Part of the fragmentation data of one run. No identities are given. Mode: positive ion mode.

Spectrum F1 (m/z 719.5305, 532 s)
Big peaks: 719.5325 | Mid-size peaks: 620.6221 | Small peaks: 333.2078; 369.3474; 369.3619; 370.3510; 370.3634; 602.6258; 684.5980; 702.5649

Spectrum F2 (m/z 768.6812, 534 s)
Big peaks: 467.3744; 495.4069; 579.5438 | Mid-size peaks: 184.0738; 282.2751; 370.3556; 495.3857; 523.4517; 579.5176; 627.5204

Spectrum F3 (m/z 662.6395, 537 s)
Big peaks: 644.6284; 662.6382 | Mid-size peaks: 262.2532 | Small peaks: 262.2807; 280.2635; 369.3534; 618.6115; 626.6195; 644.5778; 644.6666

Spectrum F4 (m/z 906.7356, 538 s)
Big peaks: 577.5191; 589.4829; 615.4973; 871.7402 | Mid-size peaks: 184.0734; 493.3868; 507.4024; 533.4189; 633.5032; 853.7266

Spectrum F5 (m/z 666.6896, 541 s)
Big peaks: 666.6844 | Mid-size peaks: 59.0626; 369.3475; 648.6557 | Small peaks: 195.0363; 369.3685; 429.3830; 551.4988; 551.5386; 631.5679

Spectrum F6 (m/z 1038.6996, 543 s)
Big peaks: 195.0353; 371.0560; 389.0674; 1021.8143; 1038.6885 | Mid-size peaks: 429.3667; 844.6868; 985.7446; 1021.8467; 1021.8686

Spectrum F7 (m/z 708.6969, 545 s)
Big peaks: 708.6974 | Mid-size peaks: 59.0629 | Small peaks: 409.3341; 411.3434; 435.3438; 549.4885; 603.5328; 632.6282; 650.6453; 673.6111

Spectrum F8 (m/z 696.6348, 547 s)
Big peaks: 369.3528 | Mid-size peaks: 293.2113; 311.2235 | Small peaks: 581.5432; 679.5676

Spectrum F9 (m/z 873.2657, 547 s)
Big peaks: 195.0363; 873.2639 | Small peaks: 59.0618; 116.9672; 184.0743; 561.4684; 574.4798; 575.5159; 815.7008; 856.7120

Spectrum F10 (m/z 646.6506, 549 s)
Big peaks: 646.6465 | Mid-size peaks: 264.2699; 278.2845 | Small peaks: 252.2698; 282.2819; 292.3014; 296.2953; 382.4047; 616.6547; 628.6346

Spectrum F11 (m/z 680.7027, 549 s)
Big peaks: 663.4525 | Mid-size peaks: 369.3503; 495.2669; 551.3271; 607.3889; 620.5113; 645.5552; 680.6981 | Small peaks: 621.5197; 638.5176

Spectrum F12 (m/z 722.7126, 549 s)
Big peaks: 722.7122 | Mid-size peaks: 59.0627 | Small peaks: 369.3513; 370.3498; 398.2782; 607.5717; 623.6569; 646.6554; 704.6992; 720.3976

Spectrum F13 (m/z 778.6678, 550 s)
Big peaks: 619.5080; 743.6223; 778.6636 | Mid-size peaks: 221.0479; 761.6289 | Small peaks: 473.3132; 473.3379; 679.5654; 725.6136; 761.6766

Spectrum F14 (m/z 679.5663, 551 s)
Big peaks: 619.5110; 679.5625 | Mid-size peaks: 637.5192; 661.6732 | Small peaks: 297.1534; 353.2143; 618.1870; 619.1765; 621.5128; 661.7024

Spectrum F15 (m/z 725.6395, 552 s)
Big peaks: 725.6337 | Mid-size peaks: 59.0631 | Small peaks: 60.0712; 195.0349; 542.4842; 542.5063; 628.5018; 646.6382; 708.3973; 723.3088

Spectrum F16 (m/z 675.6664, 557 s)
Big peaks: 360.3505; 640.6232 | Mid-size peaks: 641.6910; 642.2823; 642.4789; 642.6695 | Small peaks: 638.5770; 642.0659; 658.6357; 675.6617

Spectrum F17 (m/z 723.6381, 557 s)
Big peaks: 723.6360 | Mid-size peaks: 59.0630; 369.3518; 370.3526; 608.5674 | Small peaks: 319.2165; 371.3558; 706.5040; 706.6088; 721.3511

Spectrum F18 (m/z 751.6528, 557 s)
Big peaks: 59.0618; 257.1237; 565.5217; 577.4516; 692.4761; 693.5591; 734.6044 | Mid-size peaks: 195.0364; 557.3755; 734.5183

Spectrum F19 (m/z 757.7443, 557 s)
Big peaks: 100.1134; 757.7427 | Mid-size peaks: 697.5845 | Small peaks: 83.0874; 337.2424; 338.2449; 696.5832

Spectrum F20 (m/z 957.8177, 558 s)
Big peaks: 897.6443 | Mid-size peaks: 238.9985; 445.3665; 578.5137; 603.5404; 604.5372; 648.5112; 763.6035; 922.7497; 940.7583

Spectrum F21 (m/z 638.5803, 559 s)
Big peaks: 509.1941; 620.6534; 621.3088; 621.5476 | Mid-size peaks: 268.3009; 339.2911; 565.2587; 603.5275; 603.5495; 621.6431

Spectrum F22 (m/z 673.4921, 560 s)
Big peaks: 638.6105 | Mid-size peaks: 358.3372 | Small peaks: 370.3575; 371.3586; 673.4908

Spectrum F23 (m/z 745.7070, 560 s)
Big peaks: 745.6995 | Mid-size peaks: 88.0770; 680.6208 | Small peaks: 70.0663; 184.0745; 743.3252

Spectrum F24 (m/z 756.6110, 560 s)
Big peaks: 696.5804; 756.6039 | Mid-size peaks: 337.2422 | Small peaks: 100.1127; 355.2473; 397.2984; 416.3098; 754.1719

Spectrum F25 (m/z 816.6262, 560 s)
Big peaks: 756.6060 | Mid-size peaks: 337.2384; 696.5847 | Small peaks: 184.0730; 757.6083

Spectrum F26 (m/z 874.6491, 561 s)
Big peaks: 217.0188; 680.6206; 874.6425 | Mid-size peaks: 195.0361 | Small peaks: 575.4930; 857.7234

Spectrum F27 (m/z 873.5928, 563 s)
Big peaks: 195.0358; 873.5966 | Mid-size peaks: 679.6138; 856.7455 | Small peaks: 116.9682; 217.0186; 756.7194

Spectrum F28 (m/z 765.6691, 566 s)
Big peaks: 580.5350; 765.6686 | Mid-size peaks: 680.6149 | Small peaks: 59.0641; 100.1137; 576.5028; 579.5244; 660.6620; 678.6579; 705.4869

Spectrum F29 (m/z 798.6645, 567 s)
Big peaks: 411.0453; 575.4998; 798.6550 | Mid-size peaks: 217.0180; 501.3965; 525.3970; 605.0749 | Small peaks: 161.1322; 499.3779; 573.7061

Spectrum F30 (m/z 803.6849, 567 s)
Big peaks: 803.6845 | Mid-size peaks: 785.7456 | Small peaks: 59.0628; 184.0726; 264.2667; 523.3705; 525.3871; 597.4819; 743.4535; 743.5131

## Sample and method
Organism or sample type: Homo sapiens
Sample: method: QTOF positive mode; time: baseline before first ECT; treatment: electroconvulsive therapy; material: blood plasma; clinical group: treatment-resistant depression
Study: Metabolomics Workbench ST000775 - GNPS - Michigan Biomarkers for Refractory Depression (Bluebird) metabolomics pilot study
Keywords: Metabolomics Workbench, ST000775, MS analysis
MassIVE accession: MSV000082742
